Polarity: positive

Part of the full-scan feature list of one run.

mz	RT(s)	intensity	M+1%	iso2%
140.996	539	1.5e1	-	-
113.015	539	1.3e1	-	-
303.895	539	1.2e1	-	-
157.999	540	1.5e1	-	-
790.386	540	1.2e1	-	-
119.052	540	8.1e0	-	-
102.093	540	8.1e0	-	-
196.982	540	2.0e0	-	-
111.987	540	2.4e1	-	-
281.106	540	1.8e1	-	-
369.176	540	1.6e1	-	-
176.972	540	7.1e0	-	-
126.958	541	8.1e0	-	-
102.016	541	6.1e0	-	-
404.212	541	3.6e1	-	-
169.984	541	2.1e1	-	-
112.517	541	9.1e0	-	-
100.010	541	7.1e0	-	-
282.912	541	7.1e0	-	-
127.967	541	7.1e0	-	-
489.116	542	1.3e1	-	-
101.072	542	7.1e0	-	-
143.040	542	4.1e0	-	-
388.703	542	4.1e0	-	-
419.231	542	2.7e1	-	-
112.520	542	1.4e1	-	-
425.133	542	1.0e1	-	-
182.982	543	2.7e1	-	-
420.223	543	8.9e0	-	-
114.971	543	8.9e0	-	-
101.010	543	4.1e0	-	-
358.815	543	4.1e0	-	-
391.835	543	3.0e0	-	-
158.004	544	1.4e1	-	-
148.968	544	3.0e0	-	-
492.845	544	2.0e0	-	-
172.986	544	4.1e0	-	-
486.098	545	1.6e1	-	-
143.955	545	1.6e1	-	-
119.049	545	8.7e0	-	-
487.242	545	3.6e0	-	-
165.991	545	1.3e1	-	-
138.975	545	5.1e0	-	-
145.938	546	1.9e1	-	-
112.959	546	1.8e1	-	-
482.089	546	5.1e0	-	-
488.272	546	1.5e1	-	-
795.356	546	6.1e0	-	-
420.808	546	3.0e0	-	-
115.966	547	2.3e1	-	-
129.057	547	3.0e0	-	-
231.956	547	3.0e0	-	-
265.876	547	2.0e0	-	-
111.986	548	2.5e1	-	-
106.074	548	4.1e0	-	-
100.012	548	9.1e0	-	-
306.895	548	7.1e0	-	-
320.035	548	3.0e0	-	-
100.509	549	2.7e1	-	-
184.995	549	1.7e1	-	-
145.931	549	1.7e1	-	-
366.035	549	9.1e0	-	-
221.058	549	6.1e0	-	-
488.261	549	1.5e1	-	-
475.262	549	1.2e1	-	-
159.964	550	1.6e1	-	-
117.937	550	1.1e1	-	-
110.526	550	8.1e0	-	-
124.958	550	3.0e0	-	-
139.987	550	3.0e1	-	-
137.984	551	7.1e0	-	-
484.112	551	4.1e0	-	-
244.010	551	3.0e0	-	-
168.984	551	2.0e0	-	-
112.520	552	1.5e1	-	-
440.086	552	4.5e0	-	-
177.055	552	3.0e0	-	-
105.071	552	3.8e1	-	-
158.004	552	1.4e1	-	-
489.106	552	9.7e0	-	-
404.210	553	2.2e1	-	-
117.963	553	1.1e1	-	-
117.930	553	4.1e0	-	-
171.993	553	1.8e1	-	-
389.196	553	1.7e1	-	-
153.985	553	9.1e0	-	-
145.966	553	8.0e0	-	-
385.158	553	3.0e0	-	-
419.232	554	2.0e1	-	-
185.979	554	5.1e0	-	-
185.995	554	5.1e0	-	-
111.858	554	2.0e0	-	-
176.976	555	6.6e0	-	-
115.967	555	2.7e1	-	-
111.677	555	3.0e0	-	-
114.973	556	1.2e1	-	-
165.990	556	1.2e1	-	-
100.013	556	7.1e0	-	-
129.953	556	5.1e0	-	-
105.069	556	3.2e1	-	-
